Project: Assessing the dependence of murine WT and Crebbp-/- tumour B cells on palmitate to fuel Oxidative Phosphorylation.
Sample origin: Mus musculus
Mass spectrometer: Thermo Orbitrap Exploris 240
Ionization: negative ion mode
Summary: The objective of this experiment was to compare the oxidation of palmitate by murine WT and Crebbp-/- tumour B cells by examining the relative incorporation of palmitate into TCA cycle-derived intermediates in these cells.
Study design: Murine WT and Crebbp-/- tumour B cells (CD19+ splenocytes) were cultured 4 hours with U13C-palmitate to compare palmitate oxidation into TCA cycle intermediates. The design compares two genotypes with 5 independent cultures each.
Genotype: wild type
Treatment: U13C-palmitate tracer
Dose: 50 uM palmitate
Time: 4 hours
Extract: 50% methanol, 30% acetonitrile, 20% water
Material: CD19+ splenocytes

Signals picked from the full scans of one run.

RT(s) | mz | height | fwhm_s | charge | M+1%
399 | 253.942 | 8.4e4 | 26 | - | -
399 | 802.005 | 7.5e4 | 10 | - | -
399 | 802.671 | 6.8e4 | 13 | - | -
399 | 286.880 | 6.4e4 | 17 | - | -
399 | 409.986 | 6.2e4 | 17 | - | -
399 | 801.339 | 6.0e4 | 12 | - | -
399 | 248.979 | 5.2e4 | 19 | - | -
399 | 642.994 | 5.2e4 | 6 | - | -
399 | 132.030 | 4.8e4 | 17 | - | -
399 | 640.332 | 4.3e4 | 6 | - | -
399 | 660.663 | 4.0e4 | 12 | - | -
399 | 144.030 | 3.9e4 | 22 | - | -
399 | 517.990 | 3.9e4 | 19 | - | -
400 | 70.946 | 3.4e5 | 19 | - | -
400 | 102.020 | 1.9e5 | 19 | - | -
400 | 213.077 | 1.6e5 | 20 | - | -
400 | 197.973 | 1.5e5 | 19 | - | -
400 | 694.001 | 1.1e5 | 15 | - | -
400 | 118.993 | 1.1e5 | 16 | - | -
400 | 785.003 | 8.8e4 | 12 | - | -
400 | 74.940 | 8.5e4 | 14 | - | -
400 | 697.330 | 8.3e4 | 5 | - | -
400 | 783.672 | 7.9e4 | 4 | - | -
400 | 108.029 | 6.5e4 | 15 | - | -
400 | 800.007 | 6.2e4 | 9 | - | -
400 | 785.668 | 6.0e4 | 11 | - | -
400 | 766.003 | 4.5e4 | 12 | - | -
400 | 500.322 | 4.3e4 | 13 | - | -
400 | 676.334 | 4.1e4 | 11 | - | -
400 | 460.992 | 3.8e4 | 16 | - | -
401 | 128.035 | 6.1e5 | 18 | 1 | 6
401 | 112.999 | 3.5e5 | 19 | 1 | 8
401 | 162.982 | 2.7e5 | 17 | - | -
401 | 157.051 | 2.5e5 | 57 | - | -
401 | 129.056 | 1.9e5 | 45 | - | -
401 | 105.019 | 1.3e5 | 14 | - | -
401 | 836.675 | 1.2e5 | 8 | - | -
401 | 145.051 | 1.1e5 | 21 | - | -
401 | 142.051 | 6.5e4 | 72 | - | -
401 | 121.033 | 6.2e4 | 17 | - | -
401 | 697.996 | 5.5e4 | 14 | - | -
401 | 200.951 | 5.1e4 | 26 | - | -
401 | 170.046 | 4.4e4 | 57 | - | -
401 | 464.986 | 4.3e4 | 18 | - | -
401 | 174.964 | 3.6e4 | 20 | - | -
402 | 88.004 | 7.4e5 | 18 | - | -
402 | 112.986 | 4.7e5 | 16 | - | -
402 | 131.035 | 2.5e5 | 19 | - | -
402 | 116.035 | 2.0e5 | 26 | - | -
402 | 90.011 | 6.6e4 | 13 | - | -
402 | 164.039 | 6.3e4 | 8 | - | -
402 | 100.971 | 5.0e4 | 23 | - | -
402 | 172.062 | 4.8e4 | 52 | - | -
402 | 112.015 | 4.4e4 | 47 | - | -
402 | 212.093 | 3.9e4 | 173 | - | -
403 | 115.040 | 2.3e5 | 84 | - | -
403 | 174.947 | 1.5e5 | 5 | - | -
403 | 378.134 | 1.5e5 | 8 | - | -
403 | 92.035 | 1.3e5 | 30 | - | -
403 | 90.019 | 1.0e5 | 25 | - | -
403 | 146.867 | 1.0e5 | 8 | - | -
403 | 78.959 | 9.7e4 | 8 | - | -
403 | 72.993 | 9.5e4 | 25 | - | -
403 | 144.870 | 9.4e4 | 28 | - | -
403 | 440.872 | 8.9e4 | 4 | - | -
403 | 380.905 | 8.5e4 | 4 | - | -
403 | 357.954 | 6.7e4 | 5 | - | -
403 | 130.889 | 6.3e4 | 4 | - | -
403 | 128.892 | 5.5e4 | 4 | - | -
403 | 174.077 | 4.6e4 | 8 | - | -
404 | 304.016 | 6.3e5 | 6 | 1 | 8
404 | 311.912 | 4.9e5 | 6 | - | -
404 | 157.037 | 4.2e5 | 5 | - | -
404 | 336.898 | 3.4e5 | 6 | 1 | 21
404 | 363.971 | 2.6e5 | 6 | - | -
404 | 459.142 | 1.8e5 | 8 | - | -
404 | 390.886 | 1.7e5 | 5 | 1 | 29
404 | 406.902 | 1.4e5 | 6 | - | -
404 | 573.062 | 1.1e5 | 7 | - | -
404 | 308.010 | 1.0e5 | 6 | - | -
404 | 365.968 | 9.8e4 | 5 | - | -
404 | 334.913 | 9.7e4 | 5 | - | -
404 | 421.930 | 9.4e4 | 6 | - | -
404 | 434.893 | 8.4e4 | 7 | - | -
404 | 355.957 | 8.3e4 | 6 | - | -
404 | 419.933 | 8.2e4 | 4 | - | -
404 | 150.887 | 8.0e4 | 3 | - | -
404 | 77.016 | 7.6e4 | 36 | - | -
404 | 335.902 | 7.6e4 | 5 | - | -
404 | 193.013 | 6.9e4 | 5 | - | -
404 | 319.990 | 5.8e4 | 6 | - | -
404 | 198.077 | 5.5e4 | 57 | - | -
404 | 519.097 | 5.5e4 | 7 | - | -
404 | 158.082 | 5.2e4 | 22 | - | -
404 | 321.987 | 5.0e4 | 6 | - | -
404 | 181.029 | 4.7e4 | 5 | - | -
404 | 169.060 | 4.3e4 | 51 | - | -
404 | 110.899 | 4.2e4 | 31 | - | -
404 | 349.017 | 4.0e4 | 6 | - | -
404 | 126.020 | 3.9e4 | 101 | - | -
